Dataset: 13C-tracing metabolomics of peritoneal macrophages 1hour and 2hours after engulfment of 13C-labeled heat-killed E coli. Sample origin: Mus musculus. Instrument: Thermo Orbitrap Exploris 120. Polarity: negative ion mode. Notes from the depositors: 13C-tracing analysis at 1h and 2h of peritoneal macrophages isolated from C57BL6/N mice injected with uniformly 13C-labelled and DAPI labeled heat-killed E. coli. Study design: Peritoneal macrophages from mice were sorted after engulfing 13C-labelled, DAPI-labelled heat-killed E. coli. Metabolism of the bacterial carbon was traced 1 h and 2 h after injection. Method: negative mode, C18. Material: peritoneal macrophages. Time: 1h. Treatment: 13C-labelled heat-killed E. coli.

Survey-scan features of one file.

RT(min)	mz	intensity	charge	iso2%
0.63	692.991	1.2e5	-	-
0.63	784.985	1.2e5	-	-
0.63	492.990	1.0e5	-	-
0.64	203.104	8.3e5	-	-
0.64	182.043	7.1e5	-	-
0.64	538.975	5.8e5	-	-
0.64	157.037	2.5e5	-	-
0.64	582.980	1.6e5	-	-
0.64	332.034	1.5e5	-	-
0.64	124.002	1.4e5	-	-
0.64	732.971	1.3e5	-	-
0.64	576.952	1.1e5	-	-
0.64	530.925	1.1e5	-	-
0.64	774.956	1.1e5	-	-
0.64	620.978	4.6e5	-	-
0.64	486.961	2.1e5	-	-
0.64	256.059	1.9e5	-	-
0.64	377.092	1.8e5	-	-
0.64	716.041	1.3e5	-	-
0.64	220.083	1.2e5	-	-
0.65	132.012	5.9e5	-	-
0.65	214.015	4.8e5	-	-
0.65	200.000	3.7e5	-	-
0.65	141.013	3.5e5	-	-
0.65	222.098	3.9e5	-	-
0.65	541.098	9.4e4	-	-
0.65	280.078	6.4e5	-	-
0.65	174.030	6.1e5	-	-
0.65	348.065	5.1e5	-	-
0.65	266.062	4.3e5	-	-
0.65	430.068	4.2e5	-	-
0.66	299.123	9.9e5	-	-
0.66	226.996	9.7e5	-	-
0.66	255.096	9.5e5	-	-
0.66	112.988	9.1e5	-	-
0.66	244.167	9.1e5	-	-
0.66	285.107	8.8e5	-	-
0.66	237.088	8.7e5	-	-
0.66	253.131	8.5e5	-	-
0.66	190.054	8.3e5	-	-
0.66	262.070	7.9e5	-	-
0.66	269.112	7.4e5	-	-
0.66	205.065	7.1e5	-	-
0.66	219.081	6.7e5	-	-
0.66	206.002	6.6e5	-	-
0.66	205.035	6.4e5	-	-
0.66	248.054	6.3e5	-	-
0.66	191.020	6.3e5	-	-
0.66	71.014	6.2e5	-	-
0.66	111.009	6.1e5	-	-
0.66	308.125	5.7e5	-	-
0.66	144.012	5.5e5	-	-
0.66	233.030	5.4e5	-	-
0.66	142.999	5.3e5	-	-
0.66	241.081	4.9e5	-	-
0.66	100.023	4.7e5	-	-
0.66	272.090	4.7e5	-	-
0.66	298.034	3.8e5	-	-
0.66	245.114	3.8e5	-	-
0.66	242.078	3.7e5	-	-
0.66	381.126	3.6e5	-	-
0.66	145.014	3.3e5	-	-
0.66	335.061	3.2e5	-	-
0.66	85.029	3.1e5	-	-
0.66	326.133	3.0e5	-	-
0.66	137.036	2.9e5	-	-
0.66	181.012	2.6e5	-	-
0.66	337.099	2.5e5	-	-
0.66	240.997	2.2e5	-	-
0.66	255.012	2.2e5	-	-
0.66	312.154	2.1e5	-	-
0.66	337.015	2.0e5	-	-
0.66	241.012	2.0e5	-	-
0.66	351.115	1.8e5	-	-
0.66	323.000	1.6e5	-	-
0.66	312.118	1.5e5	-	-
0.66	463.129	1.2e5	-	-
0.66	201.124	1.0e6	-	-
0.66	312.050	5.1e5	-	-
0.66	103.040	4.9e5	-	-
0.66	251.104	4.5e5	-	-
0.66	394.053	4.2e5	-	-
0.66	326.170	3.9e5	-	-
0.66	215.140	3.6e5	-	-
0.66	380.037	3.0e5	-	-
0.66	283.128	3.0e5	-	-
0.66	313.138	2.8e5	-	-
0.66	367.110	2.5e5	-	-
0.66	303.131	2.4e5	-	-
0.66	462.041	2.3e5	-	-
0.66	207.999	2.1e5	-	-
0.66	170.057	2.0e5	-	-
0.66	449.113	1.6e5	-	-
0.66	544.043	1.3e5	-	-
0.66	323.084	1.1e5	-	-
0.67	258.182	7.9e5	-	-
0.67	188.046	2.9e5	-	-
0.67	340.185	2.5e5	-	-
0.67	586.917	1.3e5	-	-
0.67	408.173	1.2e5	-	-
0.67	190.043	1.1e5	-	-
0.67	202.120	9.4e4	-	-
0.67	362.081	5.6e5	-	-
0.67	330.964	2.1e5	-	-
0.67	286.188	2.0e5	-	-
0.67	360.953	1.9e5	-	-
0.67	239.077	1.7e5	-	-
0.67	293.012	1.4e5	-	-
0.67	618.936	1.1e5	-	-
0.67	121.030	1.1e5	-	-
0.68	374.969	6.8e5	-	-
0.68	294.094	5.9e5	-	-
0.68	508.985	5.8e5	1	-
0.68	145.098	4.6e5	-	-
0.68	458.100	3.6e5	-	-
0.68	526.087	3.2e5	-	-
0.68	292.966	3.1e5	-	-
0.68	672.991	2.4e5	-	-
0.68	512.072	2.1e5	-	-
0.68	608.090	1.9e5	-	-
0.68	540.103	1.8e5	-	-
0.68	333.107	1.3e5	-	-
0.68	594.075	1.3e5	-	-
0.68	460.058	1.2e5	-	-
0.68	224.978	1.2e5	-	-
0.68	622.106	1.1e5	-	-
0.68	247.112	1.1e5	-	-
0.68	541.098	9.5e4	-	-
0.68	404.998	9.3e4	-	-
0.68	538.975	6.2e5	-	-
0.68	376.097	5.1e5	-	-
0.68	444.084	4.3e5	-	-
0.68	716.997	3.7e5	-	-
0.68	590.989	3.3e5	-	-
0.68	134.047	2.8e5	-	-
0.68	238.994	2.7e5	-	-
0.68	636.952	1.4e5	-	-
0.68	486.007	1.4e5	-	-
0.68	438.004	1.3e5	-	-
0.68	754.995	1.2e5	-	-
0.68	457.018	1.2e5	-	-
0.68	606.008	1.1e5	-	-
0.68	542.061	1.1e5	-	-
0.68	784.984	1.0e5	-	-
0.69	456.972	6.1e5	-	-
0.69	620.978	4.6e5	1	-
0.69	130.944	4.3e5	-	-
0.69	442.956	2.8e5	-	-
0.69	642.981	2.0e5	-	-
0.69	404.958	1.6e5	-	-
0.69	554.949	1.5e5	-	-
0.69	799.000	1.3e5	-	-
0.69	390.982	1.3e5	-	-
0.69	690.094	1.2e5	-	-
0.69	580.059	1.1e5	-	-
0.69	471.034	1.0e5	-	-
0.69	472.946	1.0e5	-	-
0.69	702.026	9.8e4	-	-
0.69	770.968	9.0e4	-	-
0.69	427.019	4.8e5	-	-
0.69	576.952	2.5e5	-	-
0.69	650.968	1.9e5	-	-
0.69	412.967	1.8e5	-	-
0.69	732.971	1.6e5	-	-
0.69	295.089	1.6e5	-	-
0.69	688.965	1.5e5	-	-
0.69	792.971	1.4e5	-	-
0.69	336.971	1.4e5	-	-
0.69	392.070	1.3e5	-	-
0.69	228.064	1.3e5	-	-
0.69	283.029	1.2e5	-	-
0.69	740.958	1.1e5	-	-
0.69	577.009	9.3e4	-	-
0.69	142.012	9.2e4	-	-
0.70	331.000	8.3e5	-	-
0.70	524.959	3.1e5	-	-
0.70	131.083	2.9e5	-	-
0.70	658.955	2.7e5	-	-
0.70	574.994	2.6e5	-	-
0.70	606.963	2.4e5	-	-
0.70	644.940	2.4e5	-	-
0.70	129.006	2.3e5	-	-
0.70	628.965	2.3e5	-	-
0.70	128.960	2.1e5	-	-
0.70	509.022	2.0e5	-	-
0.70	656.997	2.0e5	-	-
0.70	418.974	1.9e5	-	-
0.70	494.970	1.8e5	-	-
0.70	510.980	1.8e5	-	-
0.70	180.973	1.8e5	-	-
0.70	672.971	1.7e5	-	-
0.70	576.973	1.3e5	-	-
0.70	614.950	1.3e5	-	-
0.70	474.074	1.2e5	-	-
0.70	322.955	1.1e5	-	-
0.70	388.021	1.1e5	-	-
0.70	808.946	1.1e5	-	-
0.70	428.941	9.0e4	-	-
0.70	194.989	1.0e6	-	-
0.70	426.982	7.2e5	-	-
